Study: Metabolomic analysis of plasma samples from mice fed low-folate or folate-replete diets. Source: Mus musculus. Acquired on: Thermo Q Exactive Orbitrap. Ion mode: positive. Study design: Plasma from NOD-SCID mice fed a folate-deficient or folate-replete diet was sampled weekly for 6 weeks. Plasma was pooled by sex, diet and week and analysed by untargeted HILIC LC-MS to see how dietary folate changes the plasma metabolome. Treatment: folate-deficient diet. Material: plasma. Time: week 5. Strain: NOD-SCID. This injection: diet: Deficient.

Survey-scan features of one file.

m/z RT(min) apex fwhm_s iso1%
879.596 7.18 1.0e5 8 -
815.631 7.18 1.0e5 19 -
196.064 7.18 9.2e4 13 -
873.706 7.20 5.7e5 23 -
731.260 7.20 2.2e5 14 -
658.205 7.20 2.1e5 50 -
96.081 7.20 2.0e5 12 -
356.218 7.20 2.0e5 15 -
753.653 7.20 1.6e5 18 -
87.511 7.20 1.5e5 30 -
373.138 7.20 1.2e5 14 -
757.554 7.20 9.9e4 13 -
705.580 7.20 9.8e4 6 -
774.597 7.20 8.9e4 15 -
910.933 7.22 7.2e5 14 -
910.682 7.22 5.8e5 28 -
763.993 7.22 5.7e5 24 -
119.083 7.22 2.9e5 13 -
123.097 7.22 2.6e5 12 -
273.041 7.22 1.5e5 8 -
374.213 7.22 1.4e5 7 -
81.472 7.22 1.4e5 7 -
422.184 7.22 1.3e5 12 -
547.634 7.22 1.2e5 12 -
985.142 7.22 1.1e5 11 -
314.138 7.22 9.1e4 7 -
212.128 7.22 8.6e4 14 -
927.573 7.24 7.5e5 27 -
162.050 7.24 4.7e5 14 -
871.132 7.24 3.3e5 24 -
927.906 7.24 3.1e5 15 -
739.268 7.24 2.3e5 17 50
886.572 7.24 2.1e5 23 -
187.108 7.24 2.0e5 33 -
142.098 7.24 1.0e5 9 -
834.916 7.26 6.6e5 14 -
175.023 7.26 1.8e5 7 -
99.253 7.26 1.6e5 11 -
171.090 7.26 1.4e5 11 -
985.306 7.26 1.3e5 8 -
773.585 7.26 1.2e5 21 -
249.127 7.26 1.1e5 8 -
84.620 7.26 9.7e4 18 -
171.138 7.26 9.6e4 12 -
224.113 7.26 8.0e4 7 -
834.816 7.28 6.2e5 25 -
870.989 7.28 5.2e5 14 -
835.016 7.28 4.1e5 38 -
835.117 7.28 3.0e5 20 -
834.315 7.28 2.6e5 7 -
227.139 7.28 2.6e5 12 -
871.421 7.28 1.9e5 17 -
416.028 7.28 1.1e5 7 -
271.092 7.28 1.0e5 9 -
879.262 7.30 4.3e5 23 -
764.493 7.30 4.1e5 6 -
876.885 7.30 2.4e5 9 -
212.016 7.30 2.4e5 8 -
99.206 7.30 2.0e5 31 -
144.102 7.30 1.8e5 27 -
118.053 7.30 1.7e5 9 -
890.282 7.30 1.5e5 23 -
886.856 7.30 1.4e5 20 -
886.428 7.30 1.2e5 6 -
126.066 7.30 1.0e5 11 -
208.191 7.30 8.7e4 11 -
97.014 7.30 8.0e4 17 -
927.017 7.32 5.7e5 24 187
911.184 7.32 4.4e5 23 -
835.217 7.32 3.2e5 20 -
873.993 7.32 3.1e5 21 -
763.868 7.32 2.6e5 27 -
99.222 7.32 2.5e5 26 -
984.974 7.32 1.8e5 14 -
197.129 7.32 1.0e5 14 -
304.102 7.32 1.0e5 9 -
127.050 7.34 3.1e5 11 -
99.238 7.34 2.5e5 17 -
758.831 7.34 2.5e5 11 -
890.857 7.34 2.4e5 28 -
895.146 7.34 1.9e5 11 -
158.045 7.34 1.6e5 7 -
81.045 7.34 1.2e5 14 -
197.053 7.34 1.2e5 10 -
99.270 7.34 1.1e5 26 -
210.899 7.34 1.1e5 9 -
892.574 7.36 7.2e5 34 -
322.054 7.36 3.1e5 17 -
175.071 7.36 1.8e5 13 -
910.432 7.38 4.3e5 8 78
890.574 7.38 1.9e5 10 -
827.118 7.38 1.4e5 11 -
99.190 7.38 1.2e5 15 -
764.118 7.40 6.8e5 31 -
764.244 7.40 6.2e5 19 -
879.096 7.40 3.8e5 33 -
886.715 7.40 3.2e5 10 -
155.010 7.40 3.0e5 12 -
116.064 7.40 3.0e5 11 -
896.431 7.40 2.2e5 12 -
84.508 7.40 1.3e5 14 -
764.369 7.42 6.2e5 6 -
873.852 7.42 4.1e5 19 -
764.620 7.42 1.9e5 15 -
128.071 7.42 1.1e5 15 -
782.130 7.44 3.0e5 13 -
896.146 7.44 2.6e5 36 -
217.118 7.44 2.5e5 25 -
767.623 7.44 2.3e5 10 -
368.094 7.44 2.2e5 14 -
876.661 7.44 1.9e5 10 116
767.749 7.44 1.9e5 10 -
99.254 7.44 1.7e5 8 -
872.325 7.44 1.6e5 7 -
136.062 7.44 1.3e5 24 -
99.190 7.44 1.1e5 12 -
878.928 7.46 5.1e5 18 -
872.705 7.46 4.4e5 7 -
971.251 7.46 3.7e5 10 -
926.905 7.46 3.3e5 39 -
177.087 7.46 2.6e5 11 -
87.399 7.46 1.8e5 8 -
81.248 7.46 1.6e5 6 -
163.133 7.46 1.5e5 98 -
160.035 7.48 5.7e5 11 -
138.053 7.48 4.1e5 10 -
157.097 7.48 3.6e5 13 -
697.007 7.48 3.4e5 12 -
878.762 7.48 3.3e5 21 -
729.243 7.48 3.1e5 11 37
121.087 7.48 2.8e5 11 -
194.048 7.48 2.5e5 12 -
498.281 7.48 2.4e5 13 -
371.122 7.48 2.1e5 10 -
964.469 7.48 1.2e5 11 -
120.102 7.48 1.1e5 11 -
107.632 7.48 9.9e4 8 -
107.595 7.48 9.7e4 10 -
219.019 7.50 6.9e5 13 -
784.383 7.50 3.7e5 8 -
81.248 7.50 1.6e5 5 -
225.033 7.50 1.3e5 11 -
737.252 7.52 5.5e5 12 49
781.879 7.52 4.9e5 17 -
221.017 7.52 3.2e5 13 -
122.080 7.52 2.9e5 10 -
122.089 7.52 2.4e5 8 -
333.172 7.52 2.1e5 13 -
144.066 7.52 1.3e5 7 -
117.068 7.53 7.3e5 13 -
160.097 7.53 5.9e5 14 -
116.079 7.53 2.6e5 12 -
910.431 7.53 2.1e5 5 -
960.690 7.53 2.0e5 7 -
792.569 7.53 1.8e5 11 -
866.704 7.53 1.7e5 10 -
116.038 7.55 6.7e5 13 -
893.861 7.55 5.8e5 9 -
217.155 7.55 5.0e5 13 -
116.056 7.55 1.9e5 14 -
99.254 7.55 1.4e5 14 -
143.082 7.55 1.4e5 9 -
964.302 7.55 1.1e5 10 -
99.222 7.57 1.9e5 21 -
958.468 7.57 1.6e5 6 -
758.622 7.57 1.5e5 13 -
860.723 7.57 1.2e5 7 -
871.725 7.59 5.5e5 37 -
966.807 7.59 1.9e5 19 -
960.799 7.59 1.5e5 14 -
962.133 7.59 1.5e5 6 -
784.257 7.61 7.0e5 26 -
781.253 7.61 4.1e5 37 -
213.123 7.61 3.0e5 69 -
211.105 7.61 2.6e5 9 -
141.066 7.61 2.1e5 20 -
963.586 7.61 1.9e5 9 -
763.741 7.61 1.6e5 6 -
156.077 7.61 1.4e5 5 -
190.107 7.61 1.0e5 9 -
895.148 7.63 5.5e5 9 -
696.673 7.63 4.4e5 36 -
122.081 7.63 2.3e5 20 -
175.058 7.63 2.2e5 6 -
87.399 7.63 2.0e5 46 -
99.238 7.63 1.5e5 9 -
871.524 7.65 4.0e5 13 161
289.139 7.65 2.6e5 15 -
896.288 7.65 1.8e5 9 -
126.091 7.65 1.8e5 9 -
113.035 7.65 1.7e5 7 -
84.396 7.65 1.5e5 21 -
217.107 7.65 1.5e5 25 -
895.578 7.67 6.6e5 25 -
696.562 7.67 5.8e5 24 81
782.005 7.67 2.6e5 17 -
814.685 7.67 1.7e5 11 -
437.132 7.67 1.4e5 11 -
895.721 7.69 6.5e5 7 -
872.226 7.69 3.5e5 32 -
969.919 7.69 3.1e5 23 -
876.026 7.69 3.0e5 11 -
890.569 7.69 2.0e5 11 -
886.430 7.69 1.9e5 6 -
223.108 7.69 1.9e5 12 -
121.065 7.71 4.7e5 15 -
875.829 7.71 4.6e5 27 -
764.494 7.71 4.5e5 14 -
91.054 7.71 4.3e5 13 -
137.060 7.71 3.7e5 14 -
966.694 7.71 3.4e5 13 -
144.096 7.71 3.0e5 13 -
891.142 7.71 2.8e5 8 -
95.049 7.71 2.5e5 14 -
183.078 7.71 2.5e5 14 -
874.229 7.71 1.9e5 11 -
99.238 7.71 1.6e5 9 -
84.508 7.71 1.4e5 14 -
87.083 7.71 1.2e5 19 -
107.632 7.71 1.2e5 9 -
87.069 7.71 1.1e5 21 -
800.613 7.71 1.1e5 17 -
87.055 7.71 1.1e5 11 -
191.105 7.73 7.7e5 13 -
118.065 7.73 6.8e5 13 -
219.134 7.73 5.6e5 11 -
171.096 7.73 4.2e5 13 -
173.081 7.73 3.4e5 13 -
807.276 7.73 2.5e5 17 -
260.058 7.73 2.0e5 8 -
969.473 7.73 1.8e5 17 -
212.897 7.73 1.2e5 12 -
204.063 7.75 5.3e5 12 -
212.175 7.75 2.7e5 12 -
879.428 7.75 2.4e5 17 -
362.138 7.75 1.9e5 23 -
178.123 7.75 1.5e5 19 -
890.435 7.75 1.4e5 9 -
972.699 7.77 3.5e5 44 -
966.915 7.77 2.7e5 21 -
874.329 7.77 1.9e5 8 -
205.086 7.77 1.2e5 18 -
875.926 7.79 3.3e5 21 -
967.029 7.79 3.0e5 15 -
794.571 7.79 2.5e5 19 -
784.506 7.79 2.2e5 12 -
895.435 7.81 7.6e5 20 -
735.729 7.81 6.7e5 32 -
783.255 7.81 5.8e5 23 -
896.005 7.81 3.0e5 36 -
115.050 7.83 5.3e5 12 -
872.126 7.83 4.0e5 30 -
972.917 7.83 2.4e5 7 -
972.367 7.85 4.8e5 15 -
971.251 7.85 3.9e5 30 -
291.118 7.85 1.9e5 21 -
969.251 7.87 4.7e5 31 -
133.061 7.87 4.7e5 13 -
794.391 7.87 4.6e5 18 -
708.183 7.87 4.3e5 7 -
874.130 7.87 3.9e5 20 -
696.450 7.87 3.4e5 36 -
90.055 7.87 2.4e5 12 -
252.049 7.87 2.4e5 43 -
144.066 7.87 2.3e5 8 -
867.135 7.87 1.7e5 9 -
326.844 7.87 1.5e5 5 -
162.056 7.89 4.5e5 10 -
736.397 7.89 3.8e5 17 -
697.007 7.89 3.2e5 30 -
783.094 7.89 3.2e5 10 -
162.103 7.91 6.9e5 11 -
895.292 7.91 6.1e5 18 -
445.164 7.91 5.2e5 53 -
794.025 7.91 4.6e5 20 -
972.145 7.91 3.9e5 23 -
895.865 7.91 3.9e5 14 -
707.368 7.91 2.6e5 10 -
212.016 7.91 1.8e5 19 -
875.729 7.93 6.1e5 17 -
794.207 7.93 5.7e5 23 -
972.255 7.93 5.0e5 23 101
973.028 7.93 3.9e5 13 -
123.040 7.93 3.4e5 79 -
972.807 7.93 3.1e5 33 -
552.050 7.93 2.6e5 34 -
161.092 7.93 2.6e5 11 -
262.128 7.93 2.3e5 19 -
836.609 7.93 2.0e5 6 -
871.626 7.95 5.5e5 11 -
794.117 7.95 5.5e5 34 -
970.032 7.95 5.5e5 14 -
871.925 7.95 4.6e5 15 -
827.263 7.95 2.7e5 13 -
251.054 7.95 2.0e5 75 -
153.041 7.95 2.0e5 6 -
874.029 7.97 7.3e5 8 -
793.935 7.97 4.3e5 24 -
794.481 7.97 4.0e5 14 -
128.953 7.97 3.8e5 25 -
674.171 7.97 2.6e5 10 -
966.803 7.97 1.4e5 11 -
736.064 7.99 4.9e5 34 -
236.073 7.99 4.2e5 59 -
872.024 7.99 4.1e5 11 -
709.419 7.99 3.5e5 10 -
646.688 7.99 3.2e5 12 -
551.800 7.99 2.8e5 15 -
742.338 8.01 3.6e5 5 -
826.044 8.01 3.2e5 13 -
215.139 8.01 1.9e5 21 -
875.030 8.03 7.0e5 25 -
266.111 8.03 5.4e5 15 -
794.299 8.03 4.2e5 27 -
874.827 8.03 3.4e5 17 -
929.362 8.03 3.3e5 12 -
144.102 8.03 1.9e5 7 -
134.081 8.03 1.4e5 13 -
929.176 8.05 3.2e5 18 -
735.395 8.07 5.2e5 24 -
646.950 8.07 5.1e5 12 -
826.100 8.09 5.8e5 41 -
674.990 8.09 4.7e5 7 -
198.124 8.09 1.7e5 7 -
895.148 8.11 3.2e5 12 -
385.128 8.13 5.1e5 12 -
206.045 8.13 3.9e5 18 -
706.752 8.13 3.2e5 11 -
212.179 8.13 2.1e5 13 -
148.097 8.15 4.2e5 18 -
197.090 8.15 3.5e5 11 -
874.126 8.15 3.0e5 8 -
645.645 8.15 2.8e5 15 -
707.702 8.15 1.8e5 8 -
619.911 8.17 4.6e5 7 -
150.027 8.17 1.5e5 7 -
675.992 8.19 7.3e5 15 -
743.491 8.19 6.6e5 8 -
112.076 8.19 2.3e5 8 -
781.461 8.19 1.9e5 9 -
782.938 8.21 5.4e5 11 -
173.092 8.21 4.8e5 12 -
647.036 8.21 3.9e5 9 -
257.149 8.21 1.8e5 13 -
743.442 8.23 6.4e5 11 -
674.763 8.23 6.0e5 24 -
706.177 8.23 3.1e5 17 -
825.987 8.23 3.1e5 7 -
676.535 8.23 2.9e5 9 -
172.067 8.23 2.1e5 6 -
676.401 8.25 6.5e5 7 -
676.355 8.25 5.9e5 25 -
619.869 8.25 2.6e5 12 -
823.598 8.25 2.1e5 7 -
742.338 8.27 5.4e5 13 -
674.216 8.27 2.5e5 18 -
743.942 8.29 4.7e5 18 -
853.307 8.29 3.9e5 21 -
646.863 8.31 7.6e5 16 -
706.893 8.31 6.4e5 22 -
213.000 8.31 5.0e5 11 -
742.387 8.31 4.9e5 8 -
646.950 8.31 4.8e5 11 -
707.036 8.31 4.3e5 40 -
423.183 8.31 2.6e5 60 -
647.080 8.31 2.5e5 9 -
972.472 8.31 2.3e5 9 -
676.310 8.33 7.3e5 19 -
646.731 8.33 6.3e5 8 -
988.811 8.33 5.1e5 4 -
782.987 8.33 4.7e5 29 -
708.038 8.33 4.2e5 18 -
707.562 8.33 3.6e5 7 -
782.514 8.33 3.2e5 13 -
781.301 8.33 3.1e5 27 -
303.118 8.33 2.5e5 6 -
169.036 8.33 1.8e5 5 -
269.111 8.33 1.7e5 5 -
742.088 8.35 4.3e5 34 -
794.300 8.35 3.5e5 8 -
675.945 8.36 5.5e5 19 -
929.300 8.36 5.2e5 23 -
675.900 8.36 4.8e5 6 -
645.469 8.36 4.1e5 8 -
645.513 8.36 3.8e5 31 -
991.253 8.36 3.5e5 15 -
70.065 8.36 1.7e5 8 -
168.077 8.36 1.7e5 7 -
327.008 8.36 1.6e5 12 -
674.944 8.38 7.7e5 16 -
184.064 8.38 6.1e5 14 -
781.250 8.38 5.6e5 6 -
348.176 8.38 5.4e5 16 -
803.231 8.38 4.6e5 11 -
824.820 8.38 4.2e5 13 -
825.932 8.38 3.2e5 5 -
781.626 8.38 2.7e5 7 -
334.140 8.38 2.7e5 11 -
645.427 8.40 3.3e5 7 -
708.610 8.40 3.2e5 16 -
